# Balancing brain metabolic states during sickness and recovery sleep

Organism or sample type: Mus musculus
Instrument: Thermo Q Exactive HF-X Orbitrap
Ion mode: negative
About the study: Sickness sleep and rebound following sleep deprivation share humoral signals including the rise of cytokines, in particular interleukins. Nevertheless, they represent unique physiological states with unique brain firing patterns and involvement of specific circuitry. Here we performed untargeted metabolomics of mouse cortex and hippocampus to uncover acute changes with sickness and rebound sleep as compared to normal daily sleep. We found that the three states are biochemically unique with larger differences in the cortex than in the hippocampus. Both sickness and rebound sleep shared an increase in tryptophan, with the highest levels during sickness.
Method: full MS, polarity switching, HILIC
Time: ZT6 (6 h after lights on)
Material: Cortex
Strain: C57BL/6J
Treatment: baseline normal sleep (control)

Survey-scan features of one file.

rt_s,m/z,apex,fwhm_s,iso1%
1394,129.092,2.7e6,48,-
1394,171.139,1.7e6,332,-
1394,116.928,1.1e6,96,-
1396,93.035,4.1e6,14,-
1396,87.045,3.7e6,15,-
1396,138.020,3.5e6,11,-
1396,237.124,2.4e6,145,-
1396,166.994,1.2e6,13,-
1398,132.057,1.5e6,3,-
1398,121.052,1.2e6,3,-
1398,163.062,1.2e6,5,-
1398,145.052,8.8e5,3,-
1398,148.052,8.6e5,3,-
1398,136.051,8.4e5,3,-
1398,134.036,8.2e5,5,-
1398,131.036,7.7e5,6,-
1398,122.036,7.5e5,3,-
1398,133.052,7.2e5,5,-
1398,91.030,7.0e5,9,-
1398,124.051,6.5e5,5,-
1398,108.020,6.4e5,3,-
1398,175.062,5.7e5,3,-
1398,150.067,5.4e5,5,-
1398,171.067,5.1e5,7,-
1398,118.041,4.6e5,3,-
1398,159.067,4.5e5,5,-
1398,177.078,4.5e5,6,-
1398,157.051,4.5e5,5,-
1398,147.068,4.2e5,3,-
1398,130.041,3.7e5,5,-
1398,162.067,3.6e5,6,-
1399,83.025,1.1e6,14,-
1401,121.029,4.3e6,9,-
1401,93.034,4.1e6,5,-
1401,138.020,3.7e6,51,-
1401,129.092,2.6e6,40,-
1401,166.994,1.2e6,9,-
1401,93.001,8.8e5,9,-
1402,101.061,4.2e6,5,-
1402,131.036,4.8e5,6,-
1402,159.068,3.7e5,7,-
1407,128.035,4.0e6,9,-
1408,101.061,4.4e6,9,-
1408,93.001,8.1e5,7,-
1410,107.036,3.4e6,5,-
1410,132.057,1.6e6,5,-
1410,121.052,1.5e6,5,-
1410,163.062,1.2e6,5,-
1410,145.052,1.2e6,5,-
1410,148.051,1.2e6,5,-
1410,136.051,1.1e6,5,-
1410,131.036,1.0e6,5,-
1410,122.036,9.1e5,5,-
1410,134.036,8.8e5,5,-
1410,126.031,8.5e5,321,-
1410,82.041,7.3e5,6,-
1410,133.052,6.8e5,6,-
1410,175.062,6.5e5,5,-
1410,108.020,6.4e5,5,-
1410,150.067,6.4e5,7,-
1410,159.068,6.2e5,5,-
1410,171.068,5.4e5,6,-
1410,177.078,5.1e5,5,-
1410,149.047,5.1e5,5,-
1410,157.052,4.6e5,5,-
1410,173.083,4.5e5,5,-
1410,147.067,4.4e5,7,-
1410,162.067,3.8e5,6,-
1410,161.047,3.5e5,6,-
1410,138.067,3.5e5,7,-
1410,152.046,3.4e5,6,-
1412,78.959,4.1e5,98,-
1416,93.034,4.0e6,10,-
1416,166.994,1.1e6,9,-
1416,93.001,8.8e5,19,-
1417,85.029,7.5e5,46,-
1423,132.057,4.6e6,5,-
1423,109.041,4.3e6,5,4
1423,101.061,3.7e6,5,-
1423,121.052,3.1e6,5,-
1423,145.052,2.8e6,3,-
1423,163.062,2.8e6,5,-
1423,148.052,2.6e6,5,-
1423,131.036,2.6e6,5,-
1423,134.036,2.4e6,5,-
1423,83.025,2.2e6,5,-
1423,136.051,2.1e6,5,-
1423,91.030,2.1e6,5,-
1423,133.052,2.0e6,5,-
1423,171.068,2.0e6,9,-
1423,122.036,1.9e6,5,-
1423,157.052,1.8e6,7,-
1423,120.057,1.7e6,5,-
1423,147.068,1.6e6,5,-
1423,159.068,1.6e6,7,-
1423,175.062,1.6e6,5,-
1423,124.051,1.5e6,5,-
1423,118.041,1.5e6,5,-
1423,150.067,1.4e6,5,-
1423,130.041,1.3e6,5,-
1423,177.078,1.3e6,5,-
1423,173.083,1.2e6,9,-
1423,92.025,1.2e6,5,4
1423,82.041,1.1e6,5,-
1423,123.056,1.1e6,37,-
1423,189.078,1.0e6,9,-
1423,108.020,9.9e5,5,-
1423,149.047,9.9e5,6,-
1423,162.067,9.8e5,5,-
1423,135.068,9.7e5,6,-
1423,105.046,9.7e5,5,-
1423,186.078,9.2e5,9,-
1423,202.073,9.1e5,9,-
1423,110.036,8.8e5,5,-
1423,172.063,8.1e5,9,-
1423,107.025,7.9e5,6,-
1423,146.072,7.6e5,5,-
1423,134.072,7.5e5,6,-
1423,95.025,7.4e5,5,-
1423,198.078,7.3e5,9,-
1423,160.063,7.3e5,7,-
1423,107.044,7.3e5,5,11
1423,138.067,7.1e5,5,-
1423,144.057,7.1e5,6,-
1423,121.041,7.0e5,6,-
1423,90.010,6.3e5,7,-
1423,125.035,6.2e5,5,-
1423,216.089,6.0e5,9,-
1423,108.057,6.0e5,6,-
1423,173.046,6.0e5,5,-
1423,190.073,5.7e5,9,-
1423,152.046,5.5e5,5,-
1423,137.036,5.4e5,5,-
1423,81.046,5.2e5,5,-
1423,166.062,5.0e5,7,-
1423,111.056,4.9e5,5,-
1423,185.082,4.8e5,5,-
1423,68.014,4.6e5,5,-
1423,201.078,4.6e5,5,-
1423,97.041,4.2e5,5,-
1423,151.062,4.2e5,7,-
1423,146.036,4.1e5,8,-
1423,204.089,4.1e5,9,-
1423,140.046,4.0e5,5,-
1423,161.083,3.9e5,7,-
1423,116.025,3.8e5,8,-
1423,135.056,3.8e5,9,-
1423,135.031,3.7e5,6,-
1423,113.036,3.6e5,5,-
1423,127.051,3.4e5,5,-
1425,101.061,4.3e6,14,-
1426,166.994,1.2e6,17,-
1430,107.036,1.2e6,5,-
1430,163.062,5.6e5,7,-
1431,84.009,1.1e6,6,-
1432,174.041,2.8e6,33,-
1434,93.034,4.1e6,16,-
1434,73.029,2.2e6,38,-
1436,121.029,4.4e6,19,-
1437,85.029,7.7e5,17,-
1438,112.052,1.1e6,18,-
1439,106.041,3.9e6,5,5
1440,84.009,1.2e6,13,-
1441,93.001,8.1e5,30,-
1444,107.036,8.8e5,9,-
1444,132.057,4.9e5,9,-
1444,121.052,3.9e5,9,-
1445,115.076,4.6e6,5,-
1447,128.035,4.0e6,11,-
1447,84.009,1.2e6,5,-
1448,121.029,4.2e6,5,-
1448,255.233,3.0e6,5,-
1448,96.970,1.9e6,10,-
1448,166.994,1.2e6,24,4
1450,123.021,4.4e5,38,-
1453,101.061,4.2e6,7,-
1453,138.020,3.4e6,6,-
1453,255.233,3.0e6,6,-
1453,171.139,1.7e6,38,-
1453,107.036,1.3e6,6,-
1453,84.009,1.1e6,6,-
1453,121.052,6.1e5,6,-
1453,163.062,5.9e5,7,-
1453,148.052,5.2e5,7,-
1453,134.036,4.0e5,7,-
1453,159.068,3.5e5,15,-
1453,122.036,3.5e5,7,-
1454,143.108,3.5e6,7,-
1455,112.052,1.2e6,16,-
1457,123.022,4.2e5,9,-
1460,106.041,4.5e6,15,-
1460,121.029,4.3e6,11,-
1460,129.092,2.6e6,43,-
1460,96.970,1.8e6,6,-
1461,115.076,4.7e6,5,-
1463,93.034,3.9e6,11,-
1463,138.020,3.5e6,13,-
1463,143.108,3.4e6,7,-
1466,112.052,1.1e6,14,-
1466,107.036,1.1e6,5,-
